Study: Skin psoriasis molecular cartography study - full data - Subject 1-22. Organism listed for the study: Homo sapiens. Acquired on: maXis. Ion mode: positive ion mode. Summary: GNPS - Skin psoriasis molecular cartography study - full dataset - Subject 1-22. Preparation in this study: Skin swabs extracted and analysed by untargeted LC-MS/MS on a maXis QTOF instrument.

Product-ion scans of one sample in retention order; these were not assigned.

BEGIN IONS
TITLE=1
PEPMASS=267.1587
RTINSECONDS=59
101.0600 10
103.0388 7
115.0928 6
121.1056 6
149.0971 6
195.0361 6
207.0562 6
233.1563 8
251.1812 9
267.1563 100
END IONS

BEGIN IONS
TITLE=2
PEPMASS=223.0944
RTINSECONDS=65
119.0530 9
120.0827 12
121.0649 10
164.1134 9
166.0907 15
167.1074 9
177.1011 19
186.1263 10
207.1393 9
223.0937 100
END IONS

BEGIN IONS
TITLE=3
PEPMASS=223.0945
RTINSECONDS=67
119.0446 52
123.0790 66
149.1297 61
166.0844 97
167.0968 63
177.1024 97
183.0095 49
187.1022 64
205.1208 46
207.1379 100
END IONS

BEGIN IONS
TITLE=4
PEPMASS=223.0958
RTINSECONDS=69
97.0652 7
157.0260 7
158.0533 5
161.1448 7
166.0709 7
166.0937 10
177.1041 10
177.1308 7
221.0641 5
223.0961 100
END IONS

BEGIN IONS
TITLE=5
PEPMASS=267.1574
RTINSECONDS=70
99.0419 7
117.0872 6
136.0759 5
152.0566 4
163.1106 5
191.1098 6
195.0784 5
249.1712 9
251.1843 10
267.1555 100
END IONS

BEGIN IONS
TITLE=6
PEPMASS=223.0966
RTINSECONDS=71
87.0460 11
120.0800 16
121.0868 11
131.0700 10
165.1247 11
166.0878 29
187.0976 16
189.1273 11
205.0992 11
223.0957 100
END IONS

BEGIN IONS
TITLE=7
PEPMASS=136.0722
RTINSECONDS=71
90.9481 7
107.0452 10
109.0665 9
118.0665 14
119.0492 8
136.0719 100
END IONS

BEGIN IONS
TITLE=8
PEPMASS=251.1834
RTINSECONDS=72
99.0482 24
133.0206 25
135.1069 30
138.0568 36
139.1187 25
157.0615 31
193.0882 23
197.1336 35
235.1126 48
251.1858 100
END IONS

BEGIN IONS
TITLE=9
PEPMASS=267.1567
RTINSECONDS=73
115.0727 12
117.0607 6
153.0526 7
161.1341 10
181.0869 8
186.9252 6
249.1477 6
251.1895 7
251.2036 8
267.1560 100
END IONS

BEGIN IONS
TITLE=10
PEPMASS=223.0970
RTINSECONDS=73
119.0437 77
141.0499 67
151.0776 69
162.1084 67
163.0555 75
163.1158 59
166.0879 91
193.1411 64
198.1030 100
206.0732 67
END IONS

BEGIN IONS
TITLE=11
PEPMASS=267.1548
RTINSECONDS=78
115.0784 10
136.0736 9
143.1050 12
166.0871 8
231.1080 7
248.1816 7
249.0812 9
249.1522 8
251.1854 10
267.1569 100
END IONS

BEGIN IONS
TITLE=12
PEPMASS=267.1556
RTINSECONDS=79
114.0884 6
136.0598 10
153.0554 7
192.0516 6
221.1088 6
231.1327 6
231.1583 8
249.1525 8
251.1889 14
267.1582 100
END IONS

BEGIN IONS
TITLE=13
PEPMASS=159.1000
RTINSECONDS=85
101.0569 15
113.0690 15
113.9626 13
116.1093 19
123.0786 13
140.0813 14
141.0525 15
141.0910 100
142.0948 28
143.0638 20
END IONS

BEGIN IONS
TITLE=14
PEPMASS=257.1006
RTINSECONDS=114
93.0681 5
112.0421 5
131.0824 5
139.0744 7
203.1416 5
205.1200 5
223.0967 7
239.1400 11
239.1939 4
257.0991 100
END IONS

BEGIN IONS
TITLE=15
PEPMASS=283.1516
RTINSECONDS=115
87.0467 12
135.1168 10
147.0649 16
207.1094 11
225.1084 13
229.1635 14
267.1094 13
267.1469 12
281.1374 12
283.1501 100
END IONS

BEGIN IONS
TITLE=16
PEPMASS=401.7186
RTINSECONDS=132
86.0947 35
129.1003 28
201.1268 26
203.1194 26
217.0794 28
240.1303 30
241.1391 26
367.2019 26
400.2058 38
401.7179 100
END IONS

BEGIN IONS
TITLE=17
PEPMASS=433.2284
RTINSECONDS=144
175.0707 18
203.0660 44
231.1722 54
257.1379 21
274.1353 16
284.1213 89
302.1348 100
303.1373 18
415.2542 27
433.2289 34
END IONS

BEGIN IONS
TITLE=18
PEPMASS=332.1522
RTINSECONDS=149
116.0712 7
143.1174 11
149.0592 100
150.0604 16
162.0739 41
163.0352 6
171.1097 7
172.1141 5
315.1334 5
330.2209 8
END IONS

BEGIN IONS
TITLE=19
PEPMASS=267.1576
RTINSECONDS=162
159.0802 4
187.0777 9
189.0915 6
204.0800 5
213.1107 8
231.1217 22
249.1121 100
250.1139 17
251.1498 8
267.1561 88
END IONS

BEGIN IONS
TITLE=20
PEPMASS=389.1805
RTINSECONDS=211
99.0455 11
137.0615 9
155.0718 19
167.0701 49
175.0729 14
177.0502 9
201.1161 9
217.1029 12
219.0993 9
389.1810 100
END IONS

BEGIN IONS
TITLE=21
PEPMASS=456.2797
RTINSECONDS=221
103.0407 21
160.1364 16
235.1166 25
341.1767 18
436.2707 14
439.2592 21
441.3074 18
453.2852 62
454.2842 100
456.2812 89
END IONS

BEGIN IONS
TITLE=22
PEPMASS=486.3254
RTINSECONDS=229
109.0644 20
131.0681 30
173.1186 17
189.1129 25
227.1266 18
245.1376 19
469.2612 19
483.2618 18
483.3012 19
486.3294 100
END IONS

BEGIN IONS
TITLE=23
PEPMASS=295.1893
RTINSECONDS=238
105.0691 15
125.0611 34
127.1113 29
155.1106 15
173.0960 15
209.1179 92
277.1805 33
279.1512 18
293.1704 51
295.1926 100
END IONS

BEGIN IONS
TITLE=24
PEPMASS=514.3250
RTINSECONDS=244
103.0400 15
127.1118 9
133.0870 10
157.1194 11
175.1374 14
183.1020 10
341.1798 13
399.2412 12
497.3125 10
514.3225 100
END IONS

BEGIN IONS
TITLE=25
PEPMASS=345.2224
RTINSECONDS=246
123.0802 35
155.1078 42
163.0732 100
163.1140 39
249.1827 42
250.1914 41
309.2090 38
327.1815 35
327.2144 60
343.1139 34
END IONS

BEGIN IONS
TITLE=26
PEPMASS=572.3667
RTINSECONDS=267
95.0845 15
117.0905 38
133.0841 15
143.1035 17
233.1734 14
353.2254 13
501.3189 17
537.3351 15
539.3683 13
572.3694 100
END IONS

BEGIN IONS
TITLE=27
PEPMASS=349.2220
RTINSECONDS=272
97.0670 30
99.0803 51
157.1217 100
215.1697 39
287.1962 28
295.1838 24
331.1910 47
333.2029 22
333.3166 26
347.1841 73
END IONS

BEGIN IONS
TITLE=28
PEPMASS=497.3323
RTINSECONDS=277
117.0901 30
131.0693 100
157.1214 34
175.1342 27
189.1103 33
233.1747 20
247.1511 17
483.3527 57
495.2951 22
497.3300 21
END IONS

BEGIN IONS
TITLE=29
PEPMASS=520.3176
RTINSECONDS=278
89.0606 3
133.0848 6
373.2194 3
447.2939 100
448.2983 22
461.2889 4
483.2593 4
517.2975 4
518.3109 6
520.3205 60
END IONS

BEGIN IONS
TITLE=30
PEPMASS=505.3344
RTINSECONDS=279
209.1190 3
227.1278 14
228.1344 3
245.1387 3
445.2842 3
453.2486 8
471.2601 12
472.2646 3
503.2853 46
505.3358 100
END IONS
